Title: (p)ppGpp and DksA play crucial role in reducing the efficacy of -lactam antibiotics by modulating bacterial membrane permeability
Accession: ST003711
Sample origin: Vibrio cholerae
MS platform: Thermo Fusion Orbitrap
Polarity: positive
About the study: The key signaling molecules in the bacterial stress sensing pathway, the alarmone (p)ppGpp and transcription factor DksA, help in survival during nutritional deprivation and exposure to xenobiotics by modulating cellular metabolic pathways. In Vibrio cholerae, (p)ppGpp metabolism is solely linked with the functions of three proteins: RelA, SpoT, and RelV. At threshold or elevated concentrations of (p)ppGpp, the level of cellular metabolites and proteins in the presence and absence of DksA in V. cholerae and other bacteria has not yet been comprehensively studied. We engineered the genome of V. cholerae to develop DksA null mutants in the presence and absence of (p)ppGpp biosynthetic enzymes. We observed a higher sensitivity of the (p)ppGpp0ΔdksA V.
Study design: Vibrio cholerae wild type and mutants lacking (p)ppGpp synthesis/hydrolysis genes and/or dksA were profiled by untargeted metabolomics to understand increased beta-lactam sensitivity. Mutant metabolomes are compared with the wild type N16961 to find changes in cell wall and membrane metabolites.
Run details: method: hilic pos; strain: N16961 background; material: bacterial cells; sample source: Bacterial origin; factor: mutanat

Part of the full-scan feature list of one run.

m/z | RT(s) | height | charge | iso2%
518.0698 | 364 | 1.5e4 | - | -
195.1208 | 364 | 1.4e4 | - | -
277.1395 | 364 | 1.4e4 | - | -
206.0668 | 364 | 1.3e4 | - | -
201.0869 | 364 | 1.2e4 | - | -
104.1071 | 365 | 6.9e4 | - | -
346.0470 | 365 | 6.4e4 | - | -
333.0695 | 365 | 5.1e4 | - | -
85.0285 | 365 | 4.5e4 | - | -
327.1065 | 365 | 4.4e4 | - | -
131.0469 | 365 | 4.0e4 | - | -
344.1816 | 365 | 3.0e4 | - | -
296.9772 | 365 | 2.3e4 | - | -
289.1507 | 365 | 2.3e4 | - | -
170.0424 | 365 | 2.2e4 | - | -
207.0975 | 365 | 2.2e4 | - | -
406.0746 | 365 | 2.2e4 | - | -
354.1773 | 365 | 1.6e4 | - | -
334.9330 | 365 | 1.5e4 | - | -
192.1594 | 365 | 1.5e4 | - | -
422.0362 | 365 | 1.3e4 | - | -
270.0374 | 365 | 1.3e4 | - | -
316.1503 | 365 | 1.2e4 | - | -
595.8246 | 367 | 7.1e4 | - | -
691.1022 | 367 | 6.0e4 | - | -
213.0272 | 367 | 5.7e4 | - | -
147.5829 | 367 | 5.3e4 | - | -
284.1341 | 367 | 5.3e4 | - | -
300.0593 | 367 | 5.2e4 | - | -
148.1665 | 367 | 4.5e4 | - | -
146.0811 | 367 | 4.1e4 | - | -
605.0184 | 367 | 4.1e4 | - | -
846.3132 | 367 | 3.9e4 | - | -
262.1034 | 367 | 3.3e4 | - | -
157.0609 | 367 | 3.3e4 | - | -
983.0057 | 367 | 3.1e4 | - | -
213.0982 | 367 | 3.0e4 | - | -
212.8423 | 367 | 2.7e4 | - | -
405.0094 | 367 | 2.6e4 | - | -
285.0983 | 367 | 2.4e4 | - | -
117.0660 | 367 | 2.3e4 | - | -
328.0907 | 367 | 2.2e4 | - | -
352.0906 | 367 | 2.1e4 | - | -
495.0680 | 367 | 1.6e4 | - | -
299.0753 | 367 | 1.6e4 | - | -
137.1325 | 367 | 1.3e4 | - | -
258.1449 | 367 | 1.2e4 | - | -
306.0752 | 367 | 9.1e3 | - | -
268.1039 | 367 | 7.2e3 | - | -
291.1551 | 369 | 7.3e4 | - | -
276.1190 | 369 | 7.0e4 | - | -
314.0749 | 369 | 6.8e4 | - | -
728.2271 | 369 | 6.8e4 | - | -
584.0891 | 369 | 6.4e4 | - | -
246.9171 | 369 | 5.8e4 | - | -
148.0381 | 369 | 5.5e4 | - | -
134.0448 | 369 | 5.0e4 | - | -
386.0263 | 369 | 5.0e4 | - | -
74.0602 | 369 | 4.9e4 | - | -
344.0856 | 369 | 4.5e4 | - | -
332.0754 | 369 | 4.4e4 | - | -
213.1234 | 369 | 4.1e4 | - | -
472.0963 | 369 | 4.0e4 | - | -
471.3541 | 369 | 3.8e4 | - | -
315.1087 | 369 | 3.7e4 | - | -
620.1000 | 369 | 3.6e4 | - | -
598.8351 | 369 | 3.2e4 | - | -
745.3860 | 369 | 3.1e4 | 2 | -
304.1503 | 369 | 2.7e4 | - | -
257.0745 | 369 | 2.6e4 | - | -
311.0043 | 369 | 1.8e4 | - | -
158.0812 | 369 | 1.8e4 | - | -
205.0819 | 369 | 1.4e4 | - | -
431.9264 | 369 | 1.4e4 | - | -
98.0601 | 369 | 1.1e4 | - | -
232.0816 | 369 | 1.1e4 | - | -
247.0938 | 371 | 7.5e4 | 1 | -
382.1721 | 371 | 7.1e4 | - | -
449.1167 | 371 | 6.9e4 | - | -
358.2701 | 371 | 4.9e4 | - | -
389.2031 | 371 | 4.1e4 | - | -
331.0537 | 371 | 4.0e4 | - | -
677.8412 | 371 | 4.0e4 | 2 | -
737.3201 | 371 | 3.6e4 | - | -
248.9327 | 371 | 3.6e4 | - | -
257.0535 | 371 | 2.7e4 | - | -
378.0803 | 371 | 2.0e4 | - | -
210.9768 | 371 | 1.8e4 | - | -
478.9518 | 371 | 1.3e4 | - | -
271.1038 | 371 | 1.1e4 | - | -
248.9153 | 371 | 6.9e3 | - | -
484.1167 | 372 | 6.8e4 | - | -
146.0925 | 372 | 5.3e4 | - | -
268.9823 | 372 | 5.1e4 | - | -
306.9382 | 372 | 5.0e4 | - | -
640.0453 | 372 | 4.7e4 | - | -
716.2634 | 372 | 4.7e4 | - | -
245.1860 | 372 | 4.0e4 | - | -
377.9754 | 372 | 3.5e4 | - | -
231.0265 | 372 | 3.0e4 | - | -
